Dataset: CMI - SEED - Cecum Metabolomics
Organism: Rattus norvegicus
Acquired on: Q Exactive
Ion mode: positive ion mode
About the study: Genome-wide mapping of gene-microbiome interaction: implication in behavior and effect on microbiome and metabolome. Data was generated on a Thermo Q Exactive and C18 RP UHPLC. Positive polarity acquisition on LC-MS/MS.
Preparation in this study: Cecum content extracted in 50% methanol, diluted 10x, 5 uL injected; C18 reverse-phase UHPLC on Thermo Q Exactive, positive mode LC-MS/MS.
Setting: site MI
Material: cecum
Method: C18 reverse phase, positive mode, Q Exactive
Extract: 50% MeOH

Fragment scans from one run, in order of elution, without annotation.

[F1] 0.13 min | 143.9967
Peak m/z:
84.960 97.008 102.013 102.948 102.970 120.024 120.981 121.966 122.019
Abundance:
999 88 35 37 167 391 55 128 385

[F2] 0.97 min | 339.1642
Peak m/z:
86.097 110.071 119.996 123.918 129.102 156.077 339.163
Abundance:
129 106 56 60 91 137 999

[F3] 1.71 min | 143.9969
Peak m/z:
62.930 84.960 97.008 102.970 120.024 120.981 121.966 122.019
Abundance:
43 999 122 161 418 53 164 419

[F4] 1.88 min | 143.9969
Peak m/z:
78.997 84.960 97.008 102.013 102.970 120.024 120.981 121.966 122.019
Abundance:
46 999 130 51 170 450 42 226 486

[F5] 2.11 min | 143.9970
Peak m/z:
62.930 72.081 78.997 84.960 97.008 102.970 103.956 120.024 120.981 121.966 122.019
Abundance:
67 54 53 999 156 181 50 468 32 450 575

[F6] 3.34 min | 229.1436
Peak m/z:
70.065 86.096
Abundance:
999 40

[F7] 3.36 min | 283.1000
Peak m/z:
86.096 174.169 179.034 180.038 197.045 283.097
Abundance:
34 35 999 43 187 239

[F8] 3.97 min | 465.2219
Peak m/z:
64.978 70.066 216.117 217.162 334.248 339.109 465.223
Abundance:
88 63 72 71 74 76 999

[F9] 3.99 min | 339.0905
Peak m/z:
87.977 90.977 271.103 293.085 299.077 311.095
Abundance:
46 999 544 40 32 48

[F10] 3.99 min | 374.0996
Peak m/z:
64.978 72.038 75.915 129.865 135.116 185.074 215.923 333.073 351.084 352.087
Abundance:
82 35 36 38 36 37 42 268 999 53

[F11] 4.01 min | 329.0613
Peak m/z:
80.948 108.042 174.014 235.051 237.045 238.965 254.198 258.066 260.062
Abundance:
999 35 47 174 146 75 94 71 175

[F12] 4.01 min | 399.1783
Peak m/z:
64.978 71.024 100.052 101.060 268.274
Abundance:
999 352 369 463 461

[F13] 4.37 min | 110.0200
Peak m/z:
67.055 69.045 77.999 81.070 87.004 96.009
Abundance:
224 45 103 45 999 38

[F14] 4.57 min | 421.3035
Peak m/z:
75.065 97.036 315.168 415.329 421.304
Abundance:
16 18 116 21 999

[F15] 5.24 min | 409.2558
Peak m/z:
70.008 114.091 209.188 244.204 345.174 363.183 375.760 409.256
Abundance:
37 42 43 51 165 82 49 999

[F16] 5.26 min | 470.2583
Peak m/z:
56.889 61.900 80.948 100.949 429.231 447.240 448.242
Abundance:
43 47 53 64 332 999 108

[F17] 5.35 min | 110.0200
Peak m/z:
67.055 77.999 81.070 87.004 96.009
Abundance:
78 104 32 999 95

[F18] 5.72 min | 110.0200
Peak m/z:
67.055 72.937 77.999 87.004 96.009
Abundance:
55 39 123 999 102

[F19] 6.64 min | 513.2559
Peak m/z:
124.938 198.974 345.401 420.328 421.208 513.258
Abundance:
47 999 36 34 551 131

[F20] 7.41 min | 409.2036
Peak m/z:
331.135 333.152 335.167 336.169 409.208
Abundance:
114 183 999 156 32

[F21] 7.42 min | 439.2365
Peak m/z:
288.091 319.195 320.199 337.205 338.209 393.229
Abundance:
35 999 63 910 66 61

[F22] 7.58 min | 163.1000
Peak m/z:
72.937 90.948 100.025 105.033 113.964 122.071 131.974 140.973 163.098
Abundance:
295 50 96 46 999 50 235 55 910

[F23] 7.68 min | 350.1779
Peak m/z:
72.937 156.817 229.053 305.120 307.135 309.151 310.154 325.146 327.161 328.165 350.181
Abundance:
49 32 33 114 497 999 115 61 757 62 49

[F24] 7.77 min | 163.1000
Peak m/z:
72.937 90.948 100.025 113.964 122.071 131.974 146.071 163.098
Abundance:
307 131 100 973 51 348 30 999

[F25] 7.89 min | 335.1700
Peak m/z:
55.935 60.064 61.999 67.055 70.958 72.937 75.981 77.966 81.070 90.948 138.984 237.058 243.070 255.067 283.115 331.136 333.151 335.167
Abundance:
32 11 13 16 18 69 14 13 23 35 16 60 23 36 55 146 373 999

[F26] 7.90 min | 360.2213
Peak m/z:
129.923 319.194 320.198 337.205 338.208 360.221
Abundance:
31 999 141 830 130 41

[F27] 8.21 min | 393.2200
Peak m/z:
307.134 309.151 311.166 327.161 329.177 329.217 330.181 347.189 352.194
Abundance:
160 239 224 172 999 42 106 404 46

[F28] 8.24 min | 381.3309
Peak m/z:
52.048 124.007 129.048 129.830 145.043 381.330
Abundance:
42 56 136 58 213 999

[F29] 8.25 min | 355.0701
Peak m/z:
57.070 61.011 71.086 73.047 75.026 77.006 79.021 91.057 93.037 95.016 97.021 107.052 117.073 131.089 147.083 210.040 222.071 262.025 268.978 285.009 313.293 331.303 355.070
Abundance:
36 183 50 402 159 169 275 999 207 431 33 44 226 181 53 44 48 41 54 510 50 151 322

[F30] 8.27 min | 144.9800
Peak m/z:
62.929 103.956 121.966 144.982
Abundance:
195 130 999 44
